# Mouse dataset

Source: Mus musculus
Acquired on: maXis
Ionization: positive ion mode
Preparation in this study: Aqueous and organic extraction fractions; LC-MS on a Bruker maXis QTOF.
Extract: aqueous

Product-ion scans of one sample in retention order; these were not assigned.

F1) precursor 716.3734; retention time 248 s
(716.3704 : 100)
(185.1637 : 93)
(341.2176 : 91)
(328.1857 : 75)
(426.3066 : 68)
(171.1126 : 67)
(313.2232 : 59)
(201.1231 : 58)
(228.1341 : 55)
(129.1018 : 54)
(263.0852 : 52)
(143.1174 : 46)
(213.1567 : 44)
(433.1907 : 41)
(215.1366 : 39)
(329.1862 : 39)
(187.1405 : 37)
(454.2980 : 36)
(229.1147 : 36)
(175.1181 : 35)
(361.2177 : 34)
(438.2330 : 31)
(342.2244 : 30)
(441.2656 : 30)
(286.1382 : 28)
(284.1986 : 28)
(284.1617 : 27)
(227.0997 : 26)

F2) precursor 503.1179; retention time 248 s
(255.0650 : 100)
(256.0664 : 18)
(129.1009 : 15)
(244.1272 : 11)
(120.0792 : 10)
(226.1187 : 7)
(169.0953 : 5)
(175.0855 : 5)
(110.0700 : 5)
(209.0941 : 5)
(185.0878 : 4)
(213.0879 : 4)
(240.1322 : 4)
(215.1367 : 4)
(158.0953 : 4)
(201.0860 : 4)
(384.2247 : 4)
(195.0712 : 4)
(344.1284 : 4)
(186.1213 : 4)
(501.2056 : 4)
(243.1381 : 3)
(157.1310 : 3)
(136.0804 : 3)
(155.0816 : 3)
(260.1923 : 3)
(173.1260 : 3)
(339.2040 : 3)

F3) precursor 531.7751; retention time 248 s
(129.1021 : 100)
(201.1217 : 40)
(173.1281 : 32)
(240.1351 : 27)
(243.1341 : 26)
(277.1187 : 25)
(155.0828 : 24)
(347.2245 : 23)
(285.0760 : 23)
(373.1544 : 22)
(147.1125 : 22)
(110.0685 : 21)
(120.0791 : 21)
(130.0499 : 21)
(189.0843 : 21)
(199.1054 : 20)
(155.1209 : 20)
(387.1924 : 20)
(175.1206 : 19)
(516.2478 : 18)
(470.2602 : 18)
(222.1237 : 18)
(241.0843 : 18)
(104.0525 : 17)
(215.1353 : 17)
(185.0954 : 17)
(202.1280 : 17)
(229.1173 : 17)

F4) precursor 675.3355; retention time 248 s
(129.1011 : 100)
(213.0861 : 47)
(120.0801 : 45)
(110.0705 : 45)
(223.1065 : 35)
(675.3328 : 34)
(201.1228 : 28)
(183.0761 : 27)
(270.1056 : 27)
(136.0748 : 27)
(226.1189 : 25)
(228.1363 : 25)
(130.1063 : 23)
(673.3061 : 23)
(189.0869 : 22)
(230.1199 : 21)
(169.1304 : 21)
(171.1142 : 21)
(147.0738 : 20)
(217.1387 : 20)
(187.1042 : 19)
(213.1630 : 19)
(216.1400 : 19)
(242.1463 : 19)
(244.1293 : 19)
(260.1161 : 19)
(227.1765 : 19)
(168.1163 : 18)

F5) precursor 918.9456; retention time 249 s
(300.1299 : 100)
(399.2007 : 85)
(628.3380 : 78)
(371.2013 : 54)
(186.0869 : 52)
(175.1193 : 45)
(918.9474 : 34)
(629.3367 : 30)
(361.1815 : 29)
(512.2760 : 24)
(400.1961 : 22)
(301.1320 : 21)
(186.1237 : 21)
(337.1493 : 17)
(214.1176 : 17)
(495.2489 : 16)
(791.4044 : 15)
(328.1643 : 15)
(129.1015 : 15)
(467.2638 : 14)
(354.1788 : 13)
(169.0622 : 13)
(255.1151 : 13)
(630.3273 : 13)
(299.1334 : 12)
(373.2080 : 12)
(229.0940 : 12)
(353.1968 : 12)

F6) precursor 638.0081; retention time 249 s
(129.1014 : 100)
(260.1952 : 82)
(154.0981 : 81)
(147.1124 : 81)
(155.0824 : 79)
(173.1269 : 63)
(200.1030 : 61)
(182.0919 : 49)
(632.0104 : 48)
(201.1224 : 47)
(159.0870 : 45)
(283.1381 : 44)
(244.0934 : 42)
(203.1229 : 42)
(175.1163 : 39)
(272.1255 : 39)
(239.1119 : 39)
(110.0715 : 38)
(244.1623 : 37)
(301.1494 : 36)
(337.1880 : 36)
(284.1248 : 36)
(130.0880 : 33)
(233.1528 : 31)
(171.1142 : 31)
(215.1411 : 31)
(227.1021 : 29)
(343.1932 : 29)

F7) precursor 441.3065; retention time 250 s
(185.1643 : 100)
(213.1603 : 59)
(116.0699 : 41)
(120.0814 : 35)
(229.1536 : 25)
(129.1048 : 22)
(175.1155 : 17)
(183.1457 : 16)
(110.0700 : 16)
(130.0500 : 16)
(157.1712 : 15)
(201.1235 : 14)
(199.0771 : 13)
(215.1387 : 13)
(199.1748 : 13)
(214.1610 : 13)
(155.1152 : 12)
(118.0800 : 12)
(141.0683 : 12)
(230.1541 : 12)
(156.0779 : 12)
(235.1077 : 12)
(166.0910 : 11)
(252.1122 : 11)
(276.1306 : 11)
(183.1095 : 11)
(227.1793 : 11)
(157.1057 : 11)

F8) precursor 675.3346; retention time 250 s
(129.1016 : 100)
(136.0760 : 74)
(244.1308 : 67)
(675.3383 : 51)
(120.0784 : 51)
(183.0757 : 49)
(223.1036 : 47)
(213.0887 : 47)
(173.1261 : 41)
(201.1251 : 40)
(141.1024 : 39)
(175.1171 : 38)
(403.1494 : 37)
(157.1328 : 36)
(199.1794 : 36)
(215.1407 : 35)
(197.1259 : 34)
(127.0864 : 33)
(130.1019 : 33)
(171.1103 : 33)
(355.1588 : 32)
(260.1233 : 32)
(200.1379 : 31)
(227.1002 : 31)
(187.1087 : 31)
(185.1015 : 31)
(228.1375 : 30)
(159.1137 : 30)

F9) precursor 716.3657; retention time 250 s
(328.1814 : 100)
(426.3099 : 94)
(110.0718 : 69)
(215.1358 : 61)
(136.0767 : 58)
(243.1395 : 57)
(185.1632 : 56)
(341.2199 : 54)
(120.0808 : 52)
(228.1338 : 48)
(129.1012 : 48)
(284.1185 : 47)
(171.1138 : 45)
(314.2091 : 44)
(187.1439 : 44)
(229.1203 : 44)
(605.2913 : 43)
(257.1541 : 37)
(383.1809 : 37)
(441.2671 : 37)
(272.1702 : 36)
(714.3306 : 36)
(373.1706 : 35)
(700.3973 : 35)
(399.2286 : 34)
(143.1147 : 34)
(570.3000 : 34)
(102.0542 : 32)

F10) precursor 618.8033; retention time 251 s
(120.0805 : 100)
(540.0056 : 63)
(618.8021 : 36)
(159.0911 : 33)
(175.1185 : 28)
(558.0137 : 22)
(263.1018 : 21)
(477.9882 : 20)
(517.3077 : 17)
(389.2134 : 16)
(475.9926 : 15)
(431.2311 : 15)
(129.1021 : 12)
(290.1450 : 11)
(393.9699 : 11)
(455.9856 : 11)
(235.1085 : 10)
(562.2785 : 10)
(376.1480 : 10)
(413.9753 : 9)
(415.9704 : 9)
(320.1227 : 9)
(121.0832 : 8)
(331.9539 : 7)
(562.7776 : 7)
(609.7923 : 6)
(261.1224 : 6)
(273.1184 : 6)

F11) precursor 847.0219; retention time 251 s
(498.2381 : 100)
(159.0913 : 82)
(745.3508 : 40)
(261.0867 : 38)
(244.0920 : 38)
(278.1520 : 35)
(129.1011 : 34)
(316.1236 : 34)
(198.0876 : 32)
(627.2902 : 32)
(102.0541 : 31)
(130.0640 : 28)
(104.0531 : 26)
(775.3497 : 26)
(531.2363 : 25)
(130.0814 : 25)
(615.3292 : 24)
(530.7372 : 24)
(233.1266 : 23)
(331.1216 : 23)
(609.7516 : 23)
(609.2501 : 23)
(147.1154 : 22)
(136.0750 : 22)
(334.1458 : 22)
(835.3530 : 22)
(170.0570 : 22)
(233.0951 : 21)

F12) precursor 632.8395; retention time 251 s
(173.1285 : 100)
(201.1224 : 87)
(129.1020 : 83)
(197.1269 : 65)
(233.1488 : 51)
(143.0811 : 47)
(229.1168 : 45)
(110.0727 : 41)
(191.0822 : 41)
(120.0812 : 40)
(358.1688 : 39)
(517.2922 : 38)
(175.1183 : 33)
(244.1618 : 32)
(312.1615 : 32)
(172.1107 : 32)
(215.1397 : 32)
(270.1407 : 29)
(186.1265 : 29)
(104.0522 : 29)
(243.1334 : 29)
(102.0534 : 29)
(129.0650 : 28)
(326.1706 : 28)
(132.1018 : 27)
(387.2010 : 27)
(187.0740 : 26)
(198.1251 : 25)

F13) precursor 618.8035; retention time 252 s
(540.0059 : 100)
(120.0801 : 85)
(477.9877 : 32)
(558.0150 : 30)
(175.1185 : 26)
(455.9859 : 24)
(159.0909 : 22)
(129.1019 : 22)
(618.8005 : 20)
(475.9923 : 19)
(393.9712 : 19)
(413.9743 : 18)
(415.9705 : 15)
(263.1025 : 14)
(517.3060 : 13)
(389.2120 : 13)
(331.9529 : 12)
(121.0831 : 11)
(173.1280 : 10)
(289.9403 : 9)
(235.1058 : 8)
(290.1443 : 8)
(351.9586 : 7)
(457.9830 : 7)
(431.2328 : 7)
(261.1215 : 7)
(320.1259 : 7)
(373.9655 : 6)

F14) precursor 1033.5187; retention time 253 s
(435.1914 : 100)
(1033.5187 : 45)
(528.3046 : 38)
(599.3378 : 38)
(506.2256 : 30)
(415.2191 : 27)
(486.2534 : 19)
(468.2438 : 19)
(436.1896 : 17)
(397.2065 : 16)
(600.3395 : 15)
(510.2878 : 15)
(581.3302 : 15)
(286.1773 : 12)
(233.0977 : 10)
(251.1065 : 10)
(500.3051 : 10)
(507.2288 : 10)
(413.2691 : 10)
(215.1383 : 9)
(582.3367 : 8)
(529.3024 : 8)
(286.1420 : 8)
(487.2531 : 8)
(326.1690 : 8)
(572.3513 : 7)
(379.1950 : 7)
(554.3168 : 7)

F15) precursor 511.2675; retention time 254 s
(157.1335 : 100)
(201.1229 : 68)
(494.2717 : 51)
(229.1177 : 31)
(185.1283 : 30)
(259.1392 : 27)
(175.1189 : 27)
(158.0922 : 24)
(300.1560 : 24)
(235.1071 : 22)
(120.0801 : 19)
(344.1446 : 18)
(263.1033 : 18)
(330.1774 : 14)
(347.2054 : 14)
(495.2728 : 14)
(158.1367 : 11)
(334.1381 : 10)
(183.1111 : 10)
(129.1008 : 9)
(110.0709 : 7)
(276.1652 : 7)
(213.0852 : 7)
(173.0909 : 6)
(159.0926 : 6)
(202.1270 : 6)
(145.0969 : 6)
(312.1642 : 6)

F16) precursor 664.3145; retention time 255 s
(186.1237 : 100)
(622.0281 : 61)
(416.1935 : 54)
(214.1184 : 50)
(515.2625 : 47)
(189.0688 : 47)
(171.1125 : 44)
(285.1534 : 38)
(371.1723 : 34)
(228.1334 : 33)
(215.1385 : 32)
(470.2413 : 31)
(302.1517 : 30)
(120.0820 : 29)
(664.3058 : 29)
(487.2701 : 29)
(274.1536 : 27)
(129.1024 : 25)
(169.0975 : 24)
(243.1120 : 24)
(229.1132 : 23)
(356.1956 : 22)
(183.1107 : 22)
(143.1177 : 21)
(147.1114 : 20)
(231.1045 : 19)
(399.1719 : 18)
(520.2641 : 17)

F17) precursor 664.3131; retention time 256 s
(622.0239 : 100)
(110.0703 : 48)
(186.1215 : 47)
(120.0787 : 42)
(214.1193 : 41)
(136.0731 : 37)
(216.1007 : 36)
(129.1022 : 33)
(229.1159 : 31)
(417.1976 : 30)
(173.1304 : 30)
(320.1496 : 27)
(416.1882 : 27)
(487.2693 : 27)
(147.0763 : 27)
(121.0807 : 27)
(230.1142 : 27)
(270.1055 : 27)
(215.1319 : 27)
(371.1995 : 26)
(175.1196 : 26)
(213.0880 : 26)
(157.1301 : 25)
(356.1617 : 25)
(200.1412 : 24)
(211.1428 : 24)
(185.1361 : 24)
(187.1512 : 24)

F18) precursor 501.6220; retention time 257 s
(199.1072 : 100)
(227.1029 : 84)
(185.1642 : 66)
(136.0751 : 60)
(215.1390 : 35)
(171.1135 : 32)
(487.3331 : 28)
(129.1024 : 27)
(120.0795 : 25)
(340.1841 : 24)
(213.1588 : 24)
(201.1228 : 21)
(328.1479 : 21)
(228.1075 : 20)
(201.0850 : 19)
(207.1129 : 17)
(235.1057 : 16)
(253.1665 : 15)
(175.1201 : 15)
(218.1472 : 14)
(147.1131 : 14)
(357.2246 : 14)
(227.1726 : 14)
(110.0710 : 14)
(102.0539 : 13)
(146.0611 : 13)
(216.1356 : 12)
(243.1336 : 12)

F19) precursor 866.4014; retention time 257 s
(866.3976 : 100)
(215.1409 : 21)
(433.1740 : 17)
(230.1160 : 17)
(376.1507 : 17)
(159.0913 : 16)
(214.1198 : 15)
(491.2603 : 15)
(504.2247 : 13)
(333.1929 : 13)
(261.1203 : 13)
(120.0811 : 12)
(495.2599 : 12)
(403.1600 : 12)
(147.0805 : 12)
(752.4429 : 12)
(169.1285 : 12)
(853.3398 : 11)
(606.2808 : 11)
(627.3325 : 11)
(147.1116 : 11)
(393.1773 : 11)
(130.0984 : 11)
(183.1462 : 11)
(292.1277 : 10)
(168.0688 : 10)
(244.1271 : 10)
(301.1684 : 10)

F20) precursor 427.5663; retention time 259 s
(120.0800 : 100)
(207.1116 : 54)
(129.1021 : 41)
(244.1640 : 27)
(215.1375 : 20)
(226.1190 : 19)
(144.0794 : 16)
(249.1220 : 14)
(162.0902 : 14)
(209.0914 : 12)
(121.0822 : 11)
(244.1304 : 10)
(191.1179 : 10)
(226.1540 : 10)
(197.1281 : 9)
(147.1127 : 8)
(297.1556 : 8)
(414.2345 : 8)
(208.1141 : 7)
(103.0537 : 7)
(261.1604 : 7)
(235.1063 : 6)
(233.1646 : 6)
(159.0918 : 6)
(170.1200 : 6)
(245.1666 : 5)
(141.0661 : 5)
(110.0712 : 5)

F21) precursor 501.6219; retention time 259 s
(136.0756 : 100)
(199.1088 : 85)
(185.1660 : 62)
(129.1008 : 59)
(227.1023 : 58)
(213.1586 : 41)
(215.1381 : 39)
(171.1135 : 38)
(235.1105 : 32)
(201.1212 : 29)
(340.1862 : 27)
(159.0881 : 26)
(197.1287 : 25)
(243.1328 : 24)
(328.1577 : 22)
(187.1079 : 22)
(137.0739 : 22)
(120.0811 : 20)
(487.3287 : 20)
(200.1336 : 20)
(201.0885 : 19)
(153.1038 : 18)
(181.0943 : 17)
(229.1231 : 17)
(173.1301 : 17)
(470.3108 : 16)
(277.1469 : 16)
(218.1500 : 15)

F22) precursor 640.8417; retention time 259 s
(207.1121 : 100)
(244.1630 : 70)
(129.1020 : 52)
(235.1062 : 49)
(215.1390 : 36)
(157.1318 : 32)
(120.0814 : 31)
(226.1180 : 29)
(136.0773 : 28)
(364.1459 : 26)
(110.0720 : 24)
(302.1527 : 22)
(208.1152 : 21)
(155.0804 : 21)
(229.1564 : 21)
(226.1544 : 20)
(365.1483 : 20)
(162.0880 : 19)
(158.0912 : 19)
(243.1323 : 18)
(224.1397 : 16)
(159.1070 : 16)
(185.1630 : 16)
(236.1111 : 16)
(297.1470 : 15)
(102.0533 : 15)
(217.0865 : 14)
(449.2565 : 14)

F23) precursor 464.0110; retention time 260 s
(173.1282 : 100)
(129.1016 : 97)
(360.1996 : 60)
(175.1163 : 55)
(136.0745 : 41)
(110.0706 : 40)
(159.0930 : 33)
(254.1219 : 31)
(120.0793 : 29)
(197.1264 : 28)
(271.1505 : 28)
(326.1461 : 27)
(200.1400 : 27)
(201.0846 : 26)
(141.1044 : 26)
(186.0901 : 26)
(309.1197 : 23)
(367.2059 : 23)
(296.1246 : 23)
(286.1413 : 23)
(263.1423 : 23)
(226.1190 : 22)
(439.2430 : 22)
(155.1157 : 21)
(176.1181 : 21)
(285.1346 : 21)
(331.2043 : 21)
(237.1002 : 20)

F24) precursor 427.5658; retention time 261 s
(120.0805 : 100)
(207.1111 : 43)
(129.1019 : 41)
(244.1681 : 32)
(215.1372 : 22)
(244.1245 : 13)
(155.0823 : 11)
(173.1270 : 11)
(144.0796 : 10)
(235.1098 : 10)
(226.1177 : 10)
(186.0946 : 10)
(249.1234 : 10)
(103.0546 : 10)
(162.0889 : 10)
(219.1144 : 10)
(243.1460 : 10)
(132.0812 : 9)
(121.0850 : 9)
(147.1110 : 8)
(414.2340 : 8)
(110.0694 : 8)
(170.1142 : 8)
(216.1432 : 7)
(157.1319 : 7)
(344.1276 : 7)
(229.1175 : 7)
(373.1439 : 7)

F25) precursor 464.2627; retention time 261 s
(129.1012 : 100)
(120.0793 : 87)
(110.0716 : 66)
(360.1999 : 65)
(254.1263 : 56)
(173.1265 : 54)
(175.1187 : 52)
(155.1174 : 49)
(200.1389 : 48)
(215.1388 : 34)
(343.1797 : 34)
(136.0753 : 32)
(201.0860 : 31)
(159.0884 : 30)
(226.1185 : 28)
(361.1958 : 28)
(195.0807 : 27)
(173.0915 : 26)
(183.1101 : 26)
(187.1064 : 26)
(141.1030 : 25)
(222.1237 : 25)
(384.2376 : 24)
(209.0919 : 24)
(229.1100 : 23)
(425.2038 : 23)
(143.1177 : 23)
(217.0831 : 23)

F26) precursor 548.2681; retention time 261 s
(159.1121 : 100)
(120.0786 : 75)
(129.1021 : 49)
(187.1080 : 36)
(110.0713 : 34)
(136.0755 : 31)
(173.1273 : 26)
(228.1326 : 25)
(244.1336 : 25)
(213.0850 : 25)
(520.2877 : 24)
(212.1013 : 23)
(172.0625 : 23)
(226.1185 : 23)
(183.1512 : 22)
(185.1674 : 20)
(201.1227 : 20)
(363.6804 : 20)
(130.0735 : 19)
(213.1554 : 19)
(159.0877 : 19)
(153.1059 : 17)
(410.7173 : 17)
(202.1277 : 17)
(147.1146 : 17)
(223.1075 : 17)
(225.1192 : 17)
(482.2701 : 16)

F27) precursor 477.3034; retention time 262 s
(199.1799 : 100)
(284.1226 : 87)
(155.0804 : 57)
(227.1751 : 51)
(215.1368 : 27)
(397.2073 : 26)
(147.1124 : 19)
(369.2151 : 17)
(218.1489 : 16)
(200.1816 : 16)
(129.1013 : 15)
(300.1537 : 14)
(256.1248 : 13)
(398.2009 : 13)
(120.0798 : 13)
(175.1188 : 13)
(331.2367 : 13)
(285.1249 : 12)
(201.1217 : 12)
(308.1801 : 12)
(211.1419 : 12)
(226.1561 : 12)
(440.2477 : 11)
(102.0546 : 11)
(379.1880 : 10)
(187.0710 : 10)
(130.0853 : 10)
(351.1968 : 10)

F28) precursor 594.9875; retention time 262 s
(159.0916 : 100)
(129.1022 : 95)
(110.0711 : 82)
(237.1355 : 80)
(220.1089 : 66)
(166.0611 : 65)
(251.1488 : 56)
(204.1348 : 52)
(350.2166 : 49)
(120.0809 : 37)
(209.1384 : 34)
(390.2117 : 34)
(223.1530 : 32)
(141.0999 : 29)
(238.1388 : 27)
(594.9805 : 26)
(143.1169 : 26)
(240.1338 : 24)
(164.1171 : 23)
(130.0642 : 21)
(132.0782 : 21)
(171.1128 : 19)
(283.1389 : 18)
(147.1125 : 18)
(215.1400 : 18)
(183.1459 : 17)
(136.0756 : 17)
(130.0884 : 16)

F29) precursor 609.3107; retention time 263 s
(244.1649 : 100)
(136.0739 : 76)
(159.0912 : 67)
(245.0731 : 64)
(173.1246 : 62)
(120.0816 : 52)
(346.1248 : 52)
(110.0705 : 52)
(201.1200 : 48)
(212.1006 : 47)
(328.1178 : 47)
(177.1013 : 44)
(205.0939 : 43)
(204.1342 : 43)
(129.1019 : 42)
(156.0749 : 40)
(269.1298 : 39)
(175.1160 : 38)
(357.2194 : 38)
(215.1335 : 38)
(200.1392 : 37)
(266.1222 : 36)
(591.2629 : 36)
(254.1552 : 34)
(279.1523 : 34)
(308.1732 : 34)
(244.0939 : 34)
(197.1240 : 34)

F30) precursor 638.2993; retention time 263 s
(120.0809 : 100)
(159.0918 : 34)
(129.1025 : 27)
(258.1449 : 14)
(136.0756 : 12)
(263.1022 : 11)
(147.1127 : 8)
(235.1070 : 8)
(276.1558 : 8)
(407.1961 : 7)
(240.1337 : 7)
(121.0837 : 7)
(251.1199 : 7)
(132.0795 : 6)
(130.0858 : 6)
(298.1530 : 6)
(160.0941 : 5)
(554.2617 : 5)
(260.1382 : 5)
(228.0967 : 5)
(203.1159 : 5)
(103.0544 : 4)
(279.1138 : 4)
(320.1259 : 4)
(610.0414 : 4)
(114.0541 : 4)
(170.0595 : 4)
(191.1163 : 4)

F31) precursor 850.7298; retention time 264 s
(850.7287 : 100)
(120.0798 : 76)
(129.1019 : 36)
(263.1012 : 27)
(261.1239 : 23)
(159.0909 : 22)
(276.1546 : 21)
(554.2561 : 21)
(407.1957 : 19)
(147.1125 : 17)
(258.1442 : 15)
(725.6725 : 15)
(376.1504 : 15)
(845.3826 : 13)
(802.3655 : 11)
(534.2242 : 11)
(136.0732 : 10)
(844.7335 : 10)
(320.1213 : 10)
(844.3882 : 10)
(203.1155 : 9)
(315.1817 : 9)
(433.1699 : 9)
(726.0191 : 9)
(240.1374 : 8)
(725.3390 : 8)
(261.0886 : 8)
(274.1022 : 8)

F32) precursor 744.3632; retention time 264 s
(283.1763 : 100)
(529.2791 : 77)
(247.1111 : 64)
(402.1606 : 60)
(260.0878 : 39)
(129.1023 : 37)
(284.1778 : 28)
(515.2440 : 25)
(331.1232 : 25)
(186.1228 : 24)
(530.2827 : 21)
(357.1425 : 20)
(261.0891 : 17)
(403.1638 : 16)
(286.1011 : 15)
(374.1661 : 15)
(328.1853 : 15)
(384.1505 : 13)
(120.0792 : 13)
(315.1284 : 12)
(145.0621 : 12)
(248.1125 : 11)
(188.1005 : 11)
(382.2405 : 10)
(356.1570 : 10)
(346.1440 : 9)
(487.2518 : 9)
(313.1147 : 9)

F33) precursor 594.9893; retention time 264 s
(129.1012 : 100)
(237.1341 : 72)
(159.0921 : 69)
(120.0811 : 65)
(110.0712 : 56)
(166.0603 : 49)
(223.1544 : 47)
(204.1319 : 42)
(240.1327 : 39)
(390.2109 : 37)
(185.0918 : 37)
(136.0759 : 33)
(469.2363 : 31)
(209.1376 : 30)
(130.0721 : 30)
(175.1147 : 29)
(171.1087 : 28)
(185.1614 : 28)
(187.1058 : 27)
(251.1481 : 27)
(183.1470 : 26)
(561.6272 : 25)
(143.1200 : 25)
(173.1290 : 24)
(220.1093 : 24)
(245.1308 : 24)
(164.1151 : 24)
(215.1413 : 23)

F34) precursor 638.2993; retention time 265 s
(120.0805 : 100)
(159.0916 : 44)
(129.1021 : 35)
(263.1024 : 14)
(258.1442 : 13)
(147.1127 : 12)
(136.0759 : 12)
(240.1344 : 10)
(235.1073 : 10)
(121.0834 : 9)
(130.0854 : 8)
(203.1159 : 7)
(407.1976 : 7)
(276.1548 : 7)
(610.0305 : 7)
(114.0543 : 5)
(320.1233 : 5)
(261.1207 : 5)
(554.2624 : 5)
(103.0544 : 5)
(160.0948 : 5)
(170.0608 : 5)
(228.0967 : 5)
(260.1375 : 5)
(217.0977 : 4)
(298.1554 : 4)
(610.2843 : 4)
(251.1212 : 4)

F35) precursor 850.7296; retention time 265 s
(850.7291 : 100)
(120.0801 : 76)
(263.1018 : 31)
(258.1455 : 30)
(129.1006 : 26)
(159.0889 : 25)
(276.1559 : 21)
(376.1490 : 15)
(554.2665 : 15)
(130.0841 : 14)
(812.7095 : 14)
(114.0544 : 13)
(261.1239 : 12)
(147.1125 : 12)
(320.1240 : 11)
(121.0845 : 11)
(844.7126 : 10)
(277.1522 : 10)
(136.0768 : 10)
(407.1935 : 10)
(408.2022 : 10)
(201.1266 : 10)
(344.1410 : 9)
(433.1695 : 9)
(488.2101 : 9)
(229.1522 : 9)
(719.6737 : 9)
(235.1053 : 9)

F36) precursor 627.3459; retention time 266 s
(624.0348 : 100)
(120.0805 : 76)
(169.0961 : 74)
(325.1860 : 72)
(226.1184 : 67)
(212.1035 : 64)
(129.1022 : 60)
(297.1873 : 52)
(173.1296 : 46)
(438.2685 : 44)
(279.1396 : 42)
(625.0290 : 40)
(326.1863 : 38)
(141.1017 : 37)
(136.0755 : 36)
(229.1202 : 36)
(200.1361 : 35)
(181.0947 : 34)
(297.1585 : 34)
(189.0941 : 31)
(244.1676 : 31)
(143.1147 : 30)
(187.1430 : 29)
(410.2771 : 29)
(171.1145 : 28)
(197.1295 : 28)
(155.0798 : 27)
(251.0984 : 27)

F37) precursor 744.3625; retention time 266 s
(283.1755 : 100)
(260.0866 : 68)
(402.1616 : 64)
(529.2768 : 62)
(247.1108 : 55)
(129.1015 : 47)
(231.0970 : 27)
(258.1078 : 27)
(120.0787 : 23)
(384.1457 : 23)
(515.2457 : 23)
(331.1241 : 21)
(284.1750 : 20)
(110.0707 : 20)
(371.1977 : 19)
(403.1615 : 19)
(216.0974 : 19)
(286.1004 : 18)
(374.1760 : 18)
(530.2799 : 18)
(186.1223 : 18)
(156.0733 : 17)
(261.0916 : 17)
(285.1154 : 17)
(226.1149 : 16)
(201.1225 : 16)
(159.0807 : 16)
(185.0921 : 16)

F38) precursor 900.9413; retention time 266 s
(229.1557 : 100)
(260.1232 : 43)
(187.1056 : 36)
(242.1100 : 34)
(345.2112 : 31)
(215.1381 : 27)
(373.2093 : 23)
(898.4551 : 21)
(397.2426 : 21)
(214.1545 : 20)
(328.1816 : 19)
(261.1193 : 19)
(203.1046 : 18)
(439.2174 : 17)
(635.3246 : 17)
(568.3074 : 17)
(346.2098 : 16)
(375.1771 : 16)
(786.3579 : 16)
(120.0829 : 16)
(554.3063 : 16)
(373.1186 : 16)
(230.1572 : 16)
(217.1215 : 16)
(213.0808 : 16)
(183.1117 : 15)
(426.2853 : 15)
(572.2854 : 15)

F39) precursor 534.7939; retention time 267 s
(157.1329 : 100)
(110.0703 : 76)
(292.1417 : 70)
(129.1016 : 58)
(136.0759 : 54)
(405.2228 : 44)
(503.2562 : 41)
(195.0857 : 38)
(261.1553 : 37)
(244.1647 : 35)
(249.1588 : 34)
(372.1881 : 34)
(120.0804 : 33)
(328.1127 : 32)
(147.1114 : 30)
(217.1326 : 30)
(130.0860 : 28)
(226.0816 : 27)
(377.2305 : 27)
(185.1260 : 25)
(216.0984 : 25)
(187.1412 : 24)
(329.1178 : 22)
(260.1364 : 22)
(199.1019 : 22)
(201.1236 : 22)
(204.1357 : 21)
(185.0898 : 21)

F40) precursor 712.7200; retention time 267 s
(292.1386 : 100)
(157.1338 : 99)
(129.1025 : 73)
(201.1226 : 70)
(110.0726 : 68)
(187.1050 : 51)
(372.1838 : 48)
(261.1525 : 47)
(137.0771 : 40)
(405.2195 : 40)
(504.2649 : 40)
(185.0887 : 39)
(155.0801 : 38)
(173.1294 : 38)
(185.1239 : 38)
(229.1131 : 38)
(560.8077 : 35)
(120.0807 : 35)
(217.1336 : 35)
(171.0778 : 34)
(215.1379 : 34)
(374.1847 : 34)
(652.2903 : 34)
(293.1366 : 32)
(197.1291 : 32)
(561.3050 : 32)
(251.1458 : 32)
(226.1186 : 30)

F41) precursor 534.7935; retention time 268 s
(129.1007 : 100)
(292.1388 : 85)
(157.1328 : 85)
(110.0700 : 65)
(503.2546 : 58)
(261.1531 : 56)
(405.2235 : 41)
(195.0888 : 39)
(217.1328 : 39)
(120.0795 : 34)
(147.1128 : 33)
(245.1297 : 32)
(475.2134 : 31)
(215.1371 : 30)
(377.2300 : 30)
(185.1279 : 29)
(183.1504 : 28)
(187.1411 : 28)
(372.1878 : 28)
(213.0850 : 27)
(277.1168 : 26)
(371.2026 : 26)
(244.1645 : 26)
(136.0752 : 24)
(204.1323 : 24)
(201.1225 : 23)
(130.0856 : 22)
(328.1072 : 22)

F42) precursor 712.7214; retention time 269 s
(157.1339 : 100)
(110.0712 : 90)
(136.0733 : 84)
(292.1423 : 77)
(127.0888 : 77)
(185.1263 : 75)
(405.2208 : 66)
(195.0865 : 66)
(344.1424 : 61)
(120.0786 : 60)
(187.1099 : 53)
(560.8107 : 52)
(651.0131 : 48)
(216.1058 : 44)
(651.3521 : 43)
(187.1459 : 42)
(231.0600 : 40)
(169.1358 : 38)
(561.3056 : 37)
(712.7217 : 37)
(504.2636 : 37)
(458.2342 : 36)
(389.7173 : 35)
(245.1265 : 34)
(486.2214 : 33)
(268.1665 : 33)
(701.3233 : 33)
(102.0554 : 32)

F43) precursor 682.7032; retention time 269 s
(173.1281 : 100)
(201.1240 : 49)
(129.1021 : 47)
(136.0746 : 25)
(120.0775 : 24)
(622.0339 : 22)
(358.1599 : 19)
(186.1214 : 18)
(244.1649 : 16)
(229.1183 : 15)
(243.1351 : 15)
(259.0936 : 15)
(400.2173 : 14)
(389.2317 : 13)
(213.0880 : 12)
(183.1126 : 12)
(230.1163 : 12)
(116.0677 : 12)
(199.1425 : 12)
(197.1343 : 12)
(202.1232 : 12)
(215.1423 : 12)
(381.2359 : 11)
(241.0925 : 11)
(277.1161 : 11)
(440.2149 : 11)
(614.2780 : 10)
(627.9424 : 10)

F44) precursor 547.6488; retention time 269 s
(129.1030 : 100)
(120.0802 : 84)
(263.1403 : 83)
(187.1092 : 70)
(169.0968 : 62)
(110.0726 : 52)
(187.1463 : 51)
(141.1021 : 49)
(201.1237 : 49)
(298.1381 : 49)
(136.0758 : 49)
(173.1274 : 45)
(264.1433 : 43)
(185.1273 : 42)
(130.0477 : 42)
(215.1426 : 41)
(183.1494 : 41)
(186.1247 : 41)
(423.2320 : 41)
(240.1398 : 39)
(199.1074 : 38)
(258.1426 : 37)
(494.2604 : 37)
(157.1340 : 36)
(217.1107 : 36)
(227.0988 : 35)
(221.1292 : 35)
(171.1126 : 34)

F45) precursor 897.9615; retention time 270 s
(229.1539 : 100)
(260.1245 : 43)
(373.2081 : 40)
(242.1144 : 39)
(345.2117 : 31)
(203.1023 : 26)
(454.2628 : 22)
(143.1148 : 21)
(230.1556 : 20)
(472.2749 : 19)
(171.1132 : 18)
(346.2174 : 14)
(327.2001 : 13)
(579.3276 : 13)
(185.0922 : 13)
(359.1898 : 12)
(602.2949 : 12)
(215.1354 : 11)
(664.3569 : 11)
(243.1150 : 11)
(444.2827 : 11)
(110.0726 : 11)
(896.4273 : 11)
(682.3710 : 10)
(785.4117 : 10)
(185.1685 : 10)
(351.1846 : 10)
(680.3706 : 9)

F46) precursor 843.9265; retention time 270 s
(712.8328 : 100)
(843.9236 : 77)
(104.0525 : 70)
(560.2704 : 47)
(245.1848 : 46)
(713.3284 : 44)
(713.3374 : 43)
(568.7707 : 43)
(680.3691 : 43)
(577.2760 : 42)
(721.8427 : 42)
(577.7773 : 41)
(690.3344 : 41)
(459.2417 : 39)
(769.8768 : 39)
(568.2802 : 38)
(129.1014 : 38)
(463.2195 : 37)
(215.1379 : 36)
(272.1088 : 35)
(835.4385 : 34)
(435.2322 : 34)
(187.1418 : 32)
(214.1528 : 32)
(254.1514 : 32)
(329.1341 : 32)
(778.3705 : 32)
(539.7556 : 32)

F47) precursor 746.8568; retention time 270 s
(201.1222 : 100)
(229.1187 : 100)
(300.1562 : 100)
(371.1913 : 69)
(129.1028 : 54)
(484.2727 : 41)
(215.1362 : 33)
(173.1294 : 33)
(136.0713 : 29)
(133.0580 : 29)
(171.1173 : 27)
(101.0705 : 25)
(201.0860 : 24)
(157.1309 : 23)
(438.1917 : 23)
(216.0981 : 22)
(260.0898 : 22)
(256.1653 : 21)
(386.1620 : 21)
(230.1242 : 21)
(120.0815 : 21)
(147.0762 : 21)
(250.1200 : 21)
(397.2322 : 20)
(372.1870 : 18)
(155.0826 : 17)
(202.1277 : 17)
(301.1507 : 17)

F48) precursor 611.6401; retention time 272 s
(173.1279 : 100)
(136.0753 : 34)
(129.1022 : 31)
(120.0797 : 22)
(201.1214 : 22)
(174.1311 : 13)
(147.1128 : 13)
(260.1946 : 11)
(110.0711 : 10)
(130.0867 : 10)
(183.1495 : 9)
(244.1644 : 9)
(240.1353 : 8)
(212.1069 : 8)
(155.0821 : 8)
(157.1320 : 7)
(200.1376 : 7)
(128.1065 : 7)
(245.0720 : 7)
(298.1507 : 7)
(169.1281 : 7)
(226.0820 : 7)
(159.0907 : 6)
(229.1183 : 6)
(242.1480 : 6)
(121.0824 : 6)
(244.1310 : 6)
(199.1819 : 6)

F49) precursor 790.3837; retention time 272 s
(350.1325 : 100)
(136.0750 : 70)
(207.1132 : 46)
(660.3295 : 40)
(201.1228 : 37)
(231.0983 : 33)
(235.1055 : 32)
(244.0928 : 31)
(129.1023 : 29)
(203.1019 : 24)
(790.3848 : 24)
(351.1403 : 23)
(346.1287 : 20)
(417.1451 : 20)
(661.3480 : 19)
(703.4030 : 19)
(631.3547 : 19)
(435.2206 : 19)
(229.1164 : 18)
(460.2912 : 17)
(330.1658 : 17)
(661.8342 : 17)
(187.1436 : 16)
(463.2122 : 16)
(532.2922 : 16)
(575.3256 : 16)
(459.2099 : 16)
(195.1156 : 15)

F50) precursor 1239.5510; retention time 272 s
(1239.5642 : 100)
(1049.4370 : 54)
(1049.4768 : 53)
(918.4341 : 37)
(1049.4569 : 34)
(1050.4806 : 30)
(1121.4642 : 30)
(636.2493 : 29)
(675.3322 : 27)
(576.2635 : 25)
(841.3430 : 25)
(789.3469 : 24)
(1103.4655 : 24)
(575.2157 : 24)
(789.3939 : 22)
(520.1917 : 20)
(819.3563 : 20)
(919.3435 : 20)
(936.3502 : 20)
(399.2179 : 20)
(1237.6327 : 20)
(1033.3969 : 20)
(557.2109 : 19)
(902.4171 : 19)
(300.1501 : 19)
(974.3859 : 18)
(1121.5260 : 18)
(1221.5513 : 18)

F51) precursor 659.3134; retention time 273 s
(120.0802 : 100)
(110.0710 : 84)
(129.1024 : 63)
(201.1225 : 59)
(215.1400 : 56)
(171.1139 : 54)
(183.1468 : 54)
(185.1276 : 48)
(136.0758 : 47)
(213.0880 : 47)
(173.1286 : 45)
(244.0907 : 43)
(102.0534 : 42)
(309.1533 : 40)
(315.1575 : 39)
(229.1159 : 38)
(155.0816 : 38)
(147.0455 : 36)
(184.1153 : 36)
(340.1984 : 35)
(187.1422 : 35)
(137.0750 : 34)
(187.0682 : 34)
(243.1303 : 34)
(187.1063 : 33)
(217.1364 : 33)
(246.1314 : 33)
(455.2661 : 32)
